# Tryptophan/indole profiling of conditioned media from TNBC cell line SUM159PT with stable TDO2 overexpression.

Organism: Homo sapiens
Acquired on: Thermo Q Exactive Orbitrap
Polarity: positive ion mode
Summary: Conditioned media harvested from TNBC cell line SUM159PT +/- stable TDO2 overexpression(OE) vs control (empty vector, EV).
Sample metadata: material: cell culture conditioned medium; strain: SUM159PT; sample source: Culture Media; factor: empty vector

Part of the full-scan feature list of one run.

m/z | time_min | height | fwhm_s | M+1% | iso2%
183.149 | 1.93 | 1.7e4 | 3 | - | -
258.206 | 1.93 | 1.7e4 | 2 | - | -
161.132 | 1.93 | 1.6e4 | 4 | - | -
173.153 | 1.93 | 1.5e4 | 1 | - | -
744.588 | 1.93 | 1.5e4 | 3 | - | -
311.221 | 1.93 | 1.5e4 | 2 | - | -
754.536 | 1.93 | 1.4e4 | 6 | - | -
406.337 | 1.93 | 1.4e4 | 4 | - | -
878.493 | 1.93 | 1.4e4 | 6 | - | -
312.325 | 1.93 | 1.4e4 | 2 | - | -
255.195 | 1.93 | 1.3e4 | 4 | - | -
701.559 | 1.93 | 1.3e4 | 3 | - | -
806.569 | 1.93 | 1.3e4 | 4 | - | -
216.141 | 1.93 | 1.3e4 | 6 | - | -
81.729 | 1.93 | 1.3e4 | 4 | - | -
838.630 | 1.93 | 1.1e4 | 3 | - | -
341.250 | 1.93 | 1.1e4 | 2 | - | -
95.166 | 1.93 | 1.0e4 | 4 | - | -
78.173 | 1.93 | 1.0e4 | 3 | - | -
81.393 | 1.93 | 9.8e3 | 3 | - | -
283.263 | 1.93 | 9.1e3 | 3 | - | -
293.210 | 1.93 | 8.9e3 | 2 | - | -
92.500 | 1.93 | 8.2e3 | 3 | - | -
144.138 | 1.93 | 4.4e4 | 2 | - | -
317.195 | 1.93 | 4.3e4 | 1 | - | -
295.226 | 1.93 | 4.2e4 | 2 | - | -
365.277 | 1.93 | 2.0e4 | 2 | - | -
299.184 | 1.93 | 2.0e4 | 2 | - | -
224.988 | 1.93 | 4.5e3 | 3 | - | -
269.258 | 1.94 | 2.0e5 | 3 | 16 | -
331.247 | 1.94 | 6.7e4 | 2 | - | -
299.110 | 1.94 | 4.1e4 | 1 | - | -
277.128 | 1.94 | 3.6e4 | 1 | - | -
322.186 | 1.94 | 3.6e4 | 1 | - | -
313.237 | 1.94 | 2.3e4 | 2 | - | -
353.230 | 1.94 | 2.1e4 | 2 | - | -
331.190 | 1.94 | 1.3e4 | 2 | - | -
399.237 | 1.94 | 1.3e4 | 1 | - | -
327.215 | 1.94 | 5.6e3 | 6 | - | -
302.305 | 1.95 | 8.8e4 | 2 | - | -
225.196 | 1.96 | 2.1e4 | 3 | - | -
149.023 | 1.97 | 2.5e5 | 2 | - | -
136.022 | 1.97 | 7.2e4 | 3 | - | -
223.096 | 1.97 | 6.3e4 | 2 | - | -
270.315 | 1.97 | 4.3e4 | 2 | - | -
190.050 | 1.97 | 4.0e4 | 2 | - | -
268.263 | 1.97 | 1.2e4 | 5 | - | -
284.185 | 1.97 | 6.9e3 | 2 | - | -
794.568 | 1.97 | 4.3e3 | 6 | - | -
83.123 | 1.97 | 3.5e3 | 4 | - | -
128.951 | 1.97 | 3.0e3 | 3 | - | -
87.622 | 1.97 | 2.8e3 | 3 | - | -
163.075 | 1.98 | 6.1e4 | 2 | - | -
250.177 | 1.98 | 6.1e4 | 2 | 10 | -
261.109 | 1.98 | 5.1e4 | 2 | - | -
239.127 | 1.98 | 3.5e4 | 2 | - | -
211.169 | 1.98 | 3.0e4 | 2 | - | -
193.159 | 1.98 | 2.7e4 | 3 | - | -
273.253 | 1.98 | 2.5e4 | 2 | - | -
229.180 | 1.98 | 1.9e4 | 3 | - | -
343.188 | 1.98 | 1.7e4 | 2 | - | -
175.148 | 1.98 | 1.6e4 | 3 | - | -
272.222 | 1.98 | 9.4e3 | 2 | - | -
87.510 | 1.98 | 7.7e3 | 6 | - | -
78.173 | 1.98 | 5.3e3 | 4 | - | -
180.138 | 1.98 | 5.1e3 | 3 | - | -
770.565 | 1.98 | 4.7e3 | 3 | - | -
342.227 | 1.98 | 4.4e3 | 2 | - | -
834.595 | 1.98 | 4.3e3 | 4 | - | -
281.165 | 1.98 | 3.9e3 | 3 | - | -
705.525 | 1.98 | 2.9e3 | 3 | - | -
746.561 | 1.98 | 2.7e3 | 9 | - | -
304.299 | 1.98 | 1.3e5 | 2 | 21 | -
785.585 | 1.98 | 3.7e3 | 4 | - | -
184.069 | 1.98 | 2.6e3 | 5 | - | -
84.064 | 1.99 | 3.6e5 | 5 | - | -
272.258 | 1.99 | 5.0e4 | 3 | 15 | -
258.279 | 1.99 | 3.1e4 | 3 | 16 | -
104.107 | 1.99 | 1.1e4 | 6 | - | -
233.111 | 1.99 | 8.8e3 | 2 | - | -
255.159 | 1.99 | 8.8e3 | 3 | - | -
242.284 | 1.99 | 5.4e3 | 2 | - | -
240.195 | 1.99 | 4.6e3 | 2 | - | -
282.279 | 1.99 | 4.6e3 | 5 | - | -
267.195 | 1.99 | 2.8e3 | 6 | - | -
182.154 | 2.00 | 6.2e4 | 3 | 11 | -
279.093 | 2.00 | 3.3e4 | 2 | - | -
283.238 | 2.00 | 1.1e4 | 4 | - | -
256.299 | 2.00 | 8.0e3 | 2 | - | -
177.164 | 2.00 | 7.9e3 | 2 | - | -
255.206 | 2.00 | 5.4e3 | 4 | - | -
195.174 | 2.00 | 4.2e3 | 2 | - | -
331.248 | 2.01 | 1.7e4 | 2 | - | -
109.065 | 2.01 | 3.1e3 | 3 | - | -
213.185 | 2.01 | 3.0e3 | 2 | - | -
192.138 | 2.02 | 2.0e4 | 2 | - | -
330.336 | 2.02 | 1.9e4 | 2 | - | -
297.290 | 2.02 | 1.3e4 | 3 | - | -
298.347 | 2.02 | 1.3e4 | 2 | - | -
301.200 | 2.02 | 5.1e3 | 6 | - | -
323.183 | 2.02 | 5.0e3 | 3 | - | -
383.242 | 2.02 | 4.4e3 | 3 | - | -
318.227 | 2.02 | 3.7e3 | 2 | - | -
305.222 | 2.03 | 1.1e4 | 2 | - | -
95.166 | 2.03 | 2.8e3 | 4 | - | -
327.008 | 2.04 | 9.9e4 | 2 | 9 | 96
331.002 | 2.04 | 3.3e4 | 2 | - | -
225.196 | 2.04 | 2.7e4 | 5 | 14 | -
309.131 | 2.04 | 2.6e4 | 2 | - | -
304.175 | 2.04 | 2.3e4 | 2 | - | -
311.185 | 2.04 | 2.3e4 | 2 | - | -
98.984 | 2.04 | 1.9e4 | 2 | - | -
194.154 | 2.04 | 1.5e4 | 3 | - | -
451.319 | 2.04 | 1.3e4 | 2 | - | -
171.138 | 2.04 | 9.5e3 | 2 | - | -
299.183 | 2.04 | 8.0e3 | 3 | - | -
198.185 | 2.04 | 6.6e3 | 4 | - | -
242.211 | 2.04 | 4.7e3 | 2 | - | -
277.201 | 2.04 | 4.7e3 | 2 | - | -
269.174 | 2.04 | 4.1e3 | 4 | - | -
258.206 | 2.04 | 2.9e3 | 3 | - | -
78.173 | 2.04 | 2.8e3 | 3 | - | -
169.159 | 2.04 | 2.8e3 | 6 | - | -
158.154 | 2.04 | 5.0e5 | 2 | 9 | -
409.175 | 2.04 | 1.5e5 | 2 | 23 | -
404.219 | 2.04 | 1.1e5 | 2 | 24 | -
209.153 | 2.04 | 4.5e4 | 2 | 15 | -
432.251 | 2.04 | 3.9e4 | 2 | - | -
450.201 | 2.04 | 1.8e4 | 2 | - | -
241.227 | 2.04 | 1.0e4 | 3 | - | -
199.180 | 2.04 | 8.9e3 | 2 | - | -
415.211 | 2.05 | 2.6e5 | 2 | 25 | 4
432.238 | 2.05 | 8.1e4 | 2 | 25 | -
437.193 | 2.05 | 7.0e4 | 2 | 25 | -
332.331 | 2.05 | 5.2e4 | 3 | 23 | -
460.269 | 2.05 | 2.3e4 | 2 | - | -
271.188 | 2.05 | 1.4e4 | 2 | - | -
119.085 | 2.05 | 1.3e4 | 2 | - | -
402.358 | 2.05 | 1.3e4 | 2 | - | -
249.206 | 2.05 | 1.2e4 | 2 | - | -
281.138 | 2.05 | 9.1e3 | 3 | - | -
299.149 | 2.05 | 9.0e3 | 3 | - | -
227.200 | 2.05 | 8.2e3 | 2 | - | -
453.167 | 2.05 | 7.5e3 | 2 | - | -
295.190 | 2.05 | 4.6e3 | 2 | - | -
223.096 | 2.05 | 4.5e3 | 2 | - | -
213.196 | 2.05 | 4.2e3 | 2 | - | -
277.143 | 2.05 | 3.5e3 | 2 | - | -
771.574 | 2.05 | 3.1e3 | 7 | - | -
172.169 | 2.06 | 2.2e4 | 3 | - | -
84.057 | 2.06 | 2.0e4 | 5 | - | -
135.080 | 2.06 | 9.7e3 | 4 | - | -
184.169 | 2.06 | 3.8e3 | 4 | - | -
297.076 | 2.08 | 5.0e3 | 3 | - | -
104.107 | 2.09 | 1.5e4 | 2 | - | -
256.227 | 2.09 | 1.2e4 | 3 | - | -
326.378 | 2.09 | 1.1e4 | 2 | - | -
201.185 | 2.09 | 7.5e3 | 3 | - | -
364.357 | 2.09 | 2.9e3 | 3 | - | -
311.221 | 2.09 | 2.8e3 | 4 | - | -
212.201 | 2.10 | 1.2e5 | 2 | 12 | -
284.331 | 2.10 | 7.7e4 | 3 | 21 | 2
144.982 | 2.10 | 5.9e4 | 3 | - | -
80.948 | 2.10 | 2.3e4 | 5 | - | -
179.093 | 2.10 | 9.0e3 | 2 | - | -
351.214 | 2.10 | 3.6e3 | 3 | - | -
235.133 | 2.10 | 4.8e3 | 2 | - | -
393.308 | 2.10 | 4.3e3 | 2 | - | -
217.162 | 2.10 | 3.0e3 | 3 | - | -
337.104 | 2.11 | 4.2e4 | 2 | - | -
371.327 | 2.11 | 2.2e4 | 4 | 23 | -
307.188 | 2.11 | 1.5e4 | 2 | - | -
194.117 | 2.11 | 4.4e3 | 3 | - | -
302.232 | 2.11 | 4.4e3 | 2 | - | -
251.200 | 2.11 | 4.2e3 | 3 | - | -
252.120 | 2.12 | 1.3e4 | 2 | - | -
288.253 | 2.12 | 1.0e4 | 2 | - | -
84.058 | 2.12 | 7.9e3 | 2 | - | -
329.231 | 2.12 | 4.2e3 | 4 | - | -
307.247 | 2.12 | 3.7e3 | 2 | - | -
285.205 | 2.13 | 3.8e3 | 5 | - | -
299.258 | 2.14 | 1.4e4 | 2 | - | -
281.247 | 2.14 | 7.8e3 | 3 | - | -
84.619 | 2.14 | 2.7e3 | 3 | - | -
304.300 | 2.15 | 9.4e3 | 10 | 32 | -
244.227 | 2.15 | 8.3e3 | 2 | - | -
283.238 | 2.15 | 4.1e3 | 4 | - | -
231.232 | 2.15 | 3.7e3 | 2 | - | -
281.165 | 2.15 | 2.6e4 | 2 | 17 | -
327.214 | 2.15 | 6.8e3 | 4 | - | -
182.009 | 2.15 | 6.7e3 | 2 | - | -
186.185 | 2.15 | 5.8e3 | 4 | - | -
156.042 | 2.15 | 4.4e3 | 3 | - | -
360.362 | 2.16 | 3.8e3 | 7 | - | -
122.547 | 2.16 | 3.0e3 | 7 | - | -
109.521 | 2.16 | 2.7e3 | 11 | - | -
300.289 | 2.17 | 1.0e4 | 4 | 23 | -
354.285 | 2.17 | 8.2e3 | 2 | - | -
359.240 | 2.17 | 7.4e3 | 2 | - | -
255.232 | 2.17 | 5.9e3 | 3 | - | -
272.222 | 2.18 | 6.1e4 | 3 | 14 | -
146.980 | 2.18 | 4.6e4 | 4 | - | -
311.269 | 2.18 | 4.5e3 | 3 | - | -
111.039 | 2.18 | 3.5e3 | 6 | - | -
834.597 | 2.18 | 3.4e3 | 4 | - | -
80.948 | 2.19 | 5.3e4 | 5 | - | -
89.068 | 2.19 | 4.3e4 | 6 | - | -
271.227 | 2.19 | 4.0e3 | 2 | - | -
209.153 | 2.20 | 8.4e3 | 2 | - | -
269.258 | 2.20 | 5.6e3 | 4 | 20 | -
387.272 | 2.20 | 4.1e3 | 3 | - | -
430.389 | 2.20 | 3.4e3 | 5 | - | -
267.172 | 2.21 | 3.7e5 | 2 | 13 | -
289.154 | 2.21 | 1.1e5 | 2 | - | -
330.180 | 2.21 | 6.0e4 | 2 | 13 | -
312.230 | 2.21 | 3.7e4 | 2 | 15 | -
98.984 | 2.21 | 3.2e4 | 2 | - | -
140.011 | 2.21 | 2.1e4 | 2 | - | -
211.109 | 2.21 | 2.1e4 | 2 | - | -
90.977 | 2.21 | 6.6e4 | 3 | - | -
241.177 | 2.21 | 3.8e4 | 2 | - | -
219.195 | 2.21 | 2.8e4 | 2 | - | -
200.201 | 2.21 | 2.7e4 | 2 | - | -
253.227 | 2.21 | 2.4e4 | 3 | 16 | -
299.219 | 2.21 | 1.3e4 | 2 | - | -
335.219 | 2.21 | 1.1e4 | 2 | - | -
122.924 | 2.21 | 4.6e3 | 6 | - | -
277.237 | 2.21 | 4.3e3 | 2 | - | -
365.136 | 2.22 | 6.5e4 | 2 | 21 | -
74.096 | 2.22 | 6.2e4 | 3 | - | -
104.107 | 2.22 | 2.4e4 | 6 | - | -
163.075 | 2.22 | 1.3e4 | 2 | - | -
421.232 | 2.24 | 3.6e4 | 2 | 19 | -
101.071 | 2.25 | 2.3e5 | 11 | - | -
80.948 | 2.25 | 8.9e4 | 3 | - | -
90.977 | 2.25 | 8.1e4 | 4 | - | -
89.068 | 2.25 | 6.5e4 | 11 | - | -
74.096 | 2.25 | 6.3e4 | 3 | - | -
399.250 | 2.25 | 3.9e4 | 2 | 18 | -
102.128 | 2.25 | 3.4e4 | 9 | - | -
107.967 | 2.25 | 1.0e4 | 17 | - | -
105.046 | 2.25 | 3.5e3 | 4 | - | -
301.141 | 2.27 | 3.0e4 | 3 | - | -
279.159 | 2.27 | 1.8e4 | 3 | - | -
149.023 | 2.27 | 8.2e3 | 3 | - | -
317.115 | 2.27 | 1.3e4 | 2 | - | -
80.948 | 2.28 | 7.2e4 | 2 | - | -
214.216 | 2.28 | 5.6e3 | 2 | - | -
401.287 | 2.29 | 6.5e3 | 2 | - | -
105.954 | 2.29 | 3.3e3 | 10 | - | -
90.977 | 2.30 | 6.6e4 | 5 | - | -
113.071 | 2.30 | 3.2e4 | 2 | - | -
313.235 | 2.30 | 2.3e4 | 2 | - | -
357.261 | 2.30 | 1.1e4 | 2 | - | -
95.060 | 2.30 | 9.8e3 | 3 | - | -
291.253 | 2.30 | 7.2e3 | 3 | - | -
308.279 | 2.30 | 3.9e3 | 2 | - | -
84.044 | 2.30 | 3.3e3 | 10 | - | -
75.055 | 2.30 | 3.2e3 | 5 | - | -
104.107 | 2.31 | 2.3e4 | 4 | - | -
269.208 | 2.31 | 8.6e3 | 2 | - | -
258.243 | 2.31 | 4.3e3 | 4 | - | -
283.263 | 2.32 | 4.4e3 | 3 | - | -
272.258 | 2.33 | 3.0e3 | 5 | - | -
312.326 | 2.34 | 9.8e3 | 4 | 27 | -
294.939 | 2.34 | 3.0e3 | 18 | - | -
338.341 | 2.35 | 5.0e5 | 3 | 22 | 2
84.064 | 2.35 | 4.5e4 | 4 | - | -
135.003 | 2.35 | 9.8e3 | 30 | - | -
728.520 | 2.35 | 5.1e3 | 24 | - | -
84.508 | 2.35 | 4.5e3 | 8 | - | -
87.398 | 2.35 | 3.8e3 | 9 | - | -
81.617 | 2.35 | 3.3e3 | 4 | - | -
74.096 | 2.36 | 5.1e4 | 4 | 9 | -
250.177 | 2.36 | 5.2e3 | 12 | - | -
796.581 | 2.36 | 4.0e3 | 5 | - | -
363.250 | 2.36 | 3.4e3 | 3 | - | -
230.248 | 2.37 | 4.6e3 | 13 | - | -
98.919 | 2.37 | 3.6e3 | 3 | - | -
105.042 | 2.38 | 5.4e5 | 16 | 4 | -
80.948 | 2.38 | 1.2e5 | 7 | - | -
90.977 | 2.38 | 9.4e4 | 5 | - | -
146.980 | 2.38 | 8.9e4 | 33 | - | -
74.096 | 2.38 | 8.7e4 | 2 | 6 | -
89.068 | 2.38 | 8.5e4 | 19 | - | -
124.087 | 2.38 | 7.2e4 | 22 | - | -
102.128 | 2.38 | 4.8e4 | 10 | - | -
118.086 | 2.38 | 4.4e4 | 59 | - | -
104.107 | 2.38 | 3.9e4 | 2 | 4 | -
158.964 | 2.38 | 3.3e4 | 10 | - | -
132.003 | 2.38 | 3.0e4 | 18 | - | -
226.951 | 2.38 | 2.4e4 | 28 | - | -
216.923 | 2.38 | 1.7e4 | 17 | - | -
102.074 | 2.38 | 1.7e4 | 20 | - | -
84.057 | 2.38 | 1.2e4 | 4 | - | -
203.933 | 2.38 | 1.0e4 | 31 | - | -
138.906 | 2.38 | 6.9e3 | 8 | - | -
419.276 | 2.38 | 6.7e3 | 3 | - | -
148.935 | 2.38 | 6.6e3 | 12 | - | -
88.112 | 2.38 | 6.5e3 | 17 | - | -
103.955 | 2.38 | 5.3e3 | 16 | - | -
79.990 | 2.38 | 5.3e3 | 5 | - | -
88.068 | 2.38 | 5.1e3 | 38 | - | -
463.303 | 2.38 | 4.7e3 | 2 | - | -
254.248 | 2.38 | 4.2e3 | 6 | - | -
86.096 | 2.38 | 4.1e3 | 5 | - | -
375.251 | 2.38 | 3.9e3 | 3 | - | -
553.389 | 2.38 | 3.8e3 | 5 | - | -
206.894 | 2.38 | 3.4e3 | 9 | - | -
163.001 | 2.38 | 3.2e3 | 3 | - | -
531.407 | 2.38 | 3.1e3 | 6 | - | -
65.019 | 2.38 | 2.8e3 | 8 | - | -
199.991 | 2.39 | 3.5e3 | 9 | - | -
415.302 | 2.40 | 5.4e3 | 3 | - | -
112.087 | 2.40 | 5.3e3 | 4 | - | -
366.321 | 2.40 | 2.9e3 | 3 | - | -
410.347 | 2.40 | 2.7e3 | 3 | - | -
327.250 | 2.41 | 1.9e4 | 2 | - | -
371.276 | 2.41 | 7.5e3 | 2 | - | -
140.068 | 2.41 | 4.8e3 | 14 | - | -
305.268 | 2.41 | 4.8e3 | 2 | - | -
322.295 | 2.41 | 4.0e3 | 2 | - | -
105.039 | 2.41 | 2.8e3 | 6 | - | -
155.154 | 2.41 | 2.7e3 | 8 | - | -
284.910 | 2.41 | 2.7e3 | 9 | - | -
283.224 | 2.42 | 6.2e3 | 3 | - | -
261.242 | 2.42 | 3.5e3 | 3 | - | -
311.219 | 2.43 | 5.3e3 | 2 | - | -
228.232 | 2.44 | 5.4e3 | 3 | - | -
725.556 | 2.44 | 6.0e3 | 31 | - | -
239.106 | 2.45 | 1.6e4 | 23 | - | -
780.551 | 2.45 | 8.2e3 | 14 | - | -
281.258 | 2.45 | 6.5e3 | 3 | - | -
561.396 | 2.45 | 5.6e3 | 3 | - | -
310.310 | 2.45 | 5.4e3 | 3 | - | -
814.509 | 2.45 | 4.9e3 | 4 | - | -
605.423 | 2.45 | 3.9e3 | 2 | - | -
315.229 | 2.45 | 3.4e3 | 4 | - | -
600.468 | 2.45 | 3.0e3 | 3 | - | -
208.891 | 2.45 | 2.9e3 | 23 | - | -
834.597 | 2.45 | 2.8e3 | 20 | - | -
782.566 | 2.48 | 5.1e4 | 23 | - | -
468.389 | 2.48 | 2.7e4 | 3 | 18 | -
473.344 | 2.48 | 1.8e4 | 3 | 31 | -
809.586 | 2.48 | 1.6e4 | 14 | - | -
512.415 | 2.48 | 1.2e4 | 3 | 38 | -
854.494 | 2.48 | 1.0e4 | 14 | 57 | -
517.370 | 2.48 | 8.4e3 | 2 | - | -
830.495 | 2.48 | 7.0e3 | 4 | - | -
84.508 | 2.48 | 5.8e3 | 8 | - | -
87.398 | 2.48 | 4.3e3 | 8 | - | -
81.617 | 2.48 | 3.9e3 | 8 | - | -
496.420 | 2.48 | 3.4e3 | 2 | - | -
729.524 | 2.48 | 2.9e3 | 6 | - | -
84.619 | 2.48 | 2.8e3 | 9 | - | -
121.040 | 2.48 | 2.8e3 | 20 | - | -
748.584 | 2.48 | 2.6e3 | 22 | - | -
429.318 | 2.49 | 4.3e4 | 3 | 24 | -
385.292 | 2.49 | 3.0e4 | 3 | 19 | -
424.363 | 2.49 | 2.2e4 | 3 | 24 | -
809.516 | 2.49 | 6.5e3 | 14 | - | -
407.336 | 2.49 | 5.8e3 | 3 | - | -
452.394 | 2.49 | 5.0e3 | 3 | - | -
451.362 | 2.49 | 4.8e3 | 2 | - | -
195.123 | 2.49 | 4.7e3 | 3 | - | -
900.476 | 2.49 | 3.4e3 | 23 | - | -
380.337 | 2.49 | 1.9e4 | 4 | 23 | -
80.948 | 2.50 | 8.4e4 | 4 | - | -
363.310 | 2.50 | 1.2e4 | 4 | 26 | -
408.368 | 2.50 | 8.2e3 | 4 | 30 | -
74.096 | 2.51 | 5.8e4 | 5 | - | -
341.266 | 2.51 | 2.6e4 | 4 | 18 | -
336.310 | 2.51 | 8.5e3 | 4 | - | -
151.096 | 2.51 | 4.4e3 | 3 | - | -
364.342 | 2.51 | 4.1e3 | 3 | - | -
84.064 | 2.52 | 4.2e4 | 2 | - | -
336.326 | 2.53 | 5.5e3 | 3 | - | -
319.284 | 2.55 | 6.9e3 | 2 | - | -
754.535 | 2.56 | 1.3e4 | 14 | - | -
275.258 | 2.56 | 8.9e3 | 3 | - | -
858.521 | 2.56 | 6.4e3 | 7 | - | -
766.536 | 2.56 | 4.4e3 | 13 | - | -
84.619 | 2.56 | 2.8e3 | 4 | - | -
101.071 | 2.57 | 3.0e5 | 15 | - | -
74.096 | 2.57 | 8.1e4 | 3 | - | -
104.107 | 2.57 | 4.3e4 | 2 | - | -
297.240 | 2.57 | 1.3e4 | 3 | 15 | -
352.321 | 2.57 | 1.3e4 | 2 | 15 | -
228.232 | 2.57 | 6.9e3 | 2 | - | -
140.904 | 2.57 | 5.7e3 | 3 | - | -
374.303 | 2.57 | 5.5e3 | 3 | - | -
132.102 | 2.57 | 5.5e3 | 19 | - | -
218.920 | 2.57 | 4.9e3 | 3 | - | -
850.554 | 2.57 | 4.4e3 | 5 | 34 | -
116.070 | 2.57 | 4.2e3 | 8 | - | -
835.529 | 2.57 | 3.2e3 | 20 | - | -
112.062 | 2.57 | 2.8e3 | 23 | - | -
122.924 | 2.59 | 8.3e3 | 11 | - | -
79.990 | 2.59 | 5.9e3 | 6 | - | -
399.358 | 2.59 | 3.6e3 | 5 | - | -
